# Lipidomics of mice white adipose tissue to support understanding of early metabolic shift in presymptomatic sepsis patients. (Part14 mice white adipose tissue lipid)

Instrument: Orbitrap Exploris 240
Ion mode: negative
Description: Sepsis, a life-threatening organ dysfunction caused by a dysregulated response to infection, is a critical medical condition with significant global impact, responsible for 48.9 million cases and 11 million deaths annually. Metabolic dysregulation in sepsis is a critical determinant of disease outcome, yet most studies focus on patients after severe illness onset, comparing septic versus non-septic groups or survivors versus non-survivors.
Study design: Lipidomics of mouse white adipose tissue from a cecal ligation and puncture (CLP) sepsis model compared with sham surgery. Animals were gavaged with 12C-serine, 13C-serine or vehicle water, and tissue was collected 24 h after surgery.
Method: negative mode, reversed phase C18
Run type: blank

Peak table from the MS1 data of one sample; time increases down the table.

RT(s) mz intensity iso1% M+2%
254 589.833 2.9e4 - -
254 281.950 2.7e4 - -
254 672.027 2.4e4 - -
255 598.007 3.4e4 - -
255 458.129 2.7e4 - -
255 581.140 2.5e4 - -
255 584.206 2.4e4 - -
256 755.761 3.3e4 - -
256 331.979 3.1e4 - -
256 308.935 3.1e4 - -
256 588.819 2.7e4 - -
256 746.137 3.1e4 - -
256 748.743 2.6e4 - -
256 210.884 2.4e4 - -
257 806.195 3.3e4 - -
257 768.791 3.2e4 - -
257 887.054 2.8e4 - -
258 954.234 2.9e4 - -
258 1025.252 2.7e4 - -
258 261.775 2.5e4 - -
258 569.846 2.5e4 - -
258 275.879 2.3e4 - -
258 592.837 5.0e4 - -
258 495.844 4.3e4 - -
258 716.777 2.6e4 - -
258 254.924 2.4e4 - -
259 262.857 2.8e4 - -
260 706.759 2.5e4 - -
260 757.959 4.2e4 54 -
260 257.768 2.9e4 - -
260 784.050 2.4e4 - -
261 777.020 5.1e4 - -
261 756.962 4.2e4 - -
261 634.761 2.5e4 - -
261 400.783 2.4e4 - -
262 384.875 2.3e4 - -
262 251.787 2.3e4 - -
263 233.931 2.7e4 - -
264 354.913 2.9e4 - -
264 426.103 2.5e4 - -
264 680.756 3.9e4 - -
264 342.824 3.1e4 - -
265 576.175 3.1e4 - -
265 252.917 2.4e4 - -
265 693.790 2.4e4 - -
266 574.177 4.8e4 - -
267 880.215 2.9e4 - -
267 683.173 2.3e4 - -
267 628.807 2.5e4 - -
268 355.855 2.8e4 - -
269 250.981 3.2e4 - -
269 706.760 3.0e4 - -
269 263.772 2.6e4 - -
269 503.066 3.2e4 - -
269 525.867 2.9e4 - -
269 224.827 2.9e4 - -
270 564.344 5.7e4 - -
270 686.773 2.8e4 - -
270 280.825 2.6e4 - -
271 210.884 2.7e4 - -
273 603.809 3.1e4 - -
273 384.161 2.4e4 - -
273 521.846 2.3e4 - -
273 336.931 2.3e4 - -
273 246.965 2.4e4 - -
274 492.830 2.7e4 - -
274 585.821 2.7e4 - -
274 491.829 2.6e4 - -
274 447.972 2.6e4 - -
274 437.814 2.5e4 - -
274 441.892 2.4e4 - -
274 635.759 2.4e4 - -
275 544.184 2.9e4 - -
275 437.848 2.5e4 - -
276 637.767 2.8e4 - -
276 244.850 2.6e4 - -
277 806.195 3.1e4 - -
277 458.129 2.6e4 - -
277 812.033 2.3e4 - -
277 247.840 2.9e4 - -
277 651.104 2.7e4 - -
278 436.877 3.2e4 - -
278 1027.253 2.6e4 - -
278 800.142 2.4e4 - -
279 744.046 2.6e4 - -
279 432.857 2.4e4 - -
280 447.923 2.5e4 - -
280 513.959 2.4e4 - -
281 306.859 2.4e4 - -
281 248.849 2.6e4 - -
282 732.178 2.6e4 - -
282 511.962 2.5e4 - -
282 660.825 2.4e4 - -
282 784.765 2.4e4 - -
283 450.845 3.0e4 - -
283 954.234 2.8e4 - -
283 371.840 2.6e4 - -
283 617.226 2.9e4 - -
284 227.494 3.1e4 - -
284 1027.160 2.4e4 - -
